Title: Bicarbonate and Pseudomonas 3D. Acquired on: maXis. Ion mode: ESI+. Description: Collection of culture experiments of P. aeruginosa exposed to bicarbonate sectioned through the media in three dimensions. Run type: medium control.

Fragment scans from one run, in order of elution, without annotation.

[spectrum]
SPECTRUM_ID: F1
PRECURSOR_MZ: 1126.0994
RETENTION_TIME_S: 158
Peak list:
205.097  100;
188.070  32;
206.101  17;
997.605  13;
243.062  12;
923.032  12;
932.508  12;
412.048  11;
922.017  11;
146.061  10;
893.510  9;
205.934  9;
144.070  9;
112.053  8

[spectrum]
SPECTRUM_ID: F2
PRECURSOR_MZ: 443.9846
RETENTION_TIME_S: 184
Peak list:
227.148  100;
383.188  27;
155.082  25;
171.075  20;
143.081  18;
228.147  18;
86.058  18;
183.078  17;
425.895  17;
310.866  17;
293.169  16;
438.235  16;
328.211  16;
376.845  15

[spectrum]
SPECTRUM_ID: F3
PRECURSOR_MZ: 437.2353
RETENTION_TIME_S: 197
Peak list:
437.238  100;
129.099  20;
181.136  19;
88.093  16;
209.094  16;
213.125  15;
250.724  15;
84.080  14;
369.763  14;
157.109  14;
159.116  14;
199.111  14;
236.099  14;
309.154  14

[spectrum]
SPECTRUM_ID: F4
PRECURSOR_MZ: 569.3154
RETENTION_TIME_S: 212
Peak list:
569.316  100;
226.127  11;
326.144  11;
311.142  8;
199.184  8;
411.036  8;
357.053  7;
270.141  7;
324.191  7;
286.156  7;
166.107  7;
567.291  7;
245.121  7;
445.310  7

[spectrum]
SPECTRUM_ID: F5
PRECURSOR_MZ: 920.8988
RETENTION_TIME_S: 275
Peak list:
340.927  100;
803.868  81;
871.544  79;
918.558  73;
729.834  69;
235.092  67;
329.160  66;
412.281  66;
711.424  66;
786.887  66;
501.896  65;
647.242  65;
864.738  65;
712.421  64

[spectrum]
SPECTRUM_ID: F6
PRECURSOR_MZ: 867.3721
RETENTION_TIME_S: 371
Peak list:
453.167  100;
454.172  25;
437.193  13;
455.168  12;
456.166  5

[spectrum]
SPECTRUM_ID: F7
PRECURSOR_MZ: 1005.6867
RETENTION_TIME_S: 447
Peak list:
524.372  100;
525.378  52;
546.358  15;
202.031  13;
526.376  12;
482.328  12;
449.375  11;
301.146  10;
718.061  10;
867.539  10;
375.256  10;
522.617  10;
139.831  9;
255.242  9

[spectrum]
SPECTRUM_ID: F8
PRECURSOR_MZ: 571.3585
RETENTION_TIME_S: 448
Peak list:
149.023  100;
301.142  79;
205.087  42;
293.171  40;
293.209  37;
279.158  25;
302.148  16;
294.209  13;
184.069  12;
285.239  11;
296.056  11;
293.241  10;
295.166  10;
291.230  9

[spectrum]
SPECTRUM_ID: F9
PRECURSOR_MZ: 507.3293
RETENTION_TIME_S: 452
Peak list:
507.329  100;
422.222  15;
367.323  13;
104.111  12;
125.061  12;
186.035  12;
381.187  12;
293.292  12;
368.321  11;
210.109  11;
229.138  11;
357.218  11;
505.348  10;
110.035  10

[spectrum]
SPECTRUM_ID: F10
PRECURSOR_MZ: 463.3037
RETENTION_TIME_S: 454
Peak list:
463.306  100;
294.314  18;
137.130  17;
146.085  15;
98.021  14;
164.099  14;
202.121  14;
401.401  13;
184.073  13;
237.228  13;
140.112  12;
153.089  12;
210.127  12;
147.115  12

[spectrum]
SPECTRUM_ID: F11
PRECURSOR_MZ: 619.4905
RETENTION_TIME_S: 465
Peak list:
321.241  100;
322.240  22;
319.225  16;
322.209  5;
322.168  4;
291.243  4;
335.254  4;
123.081  4;
191.032  4;
283.807  4

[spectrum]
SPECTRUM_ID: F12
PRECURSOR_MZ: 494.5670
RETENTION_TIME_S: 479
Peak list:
494.568  100;
270.314  11;
477.480  8;
153.106  8;
437.352  7;
246.119  7;
334.320  7;
132.107  7;
278.196  7;
292.130  7;
349.250  7;
125.065  7;
207.092  7;
448.324  7
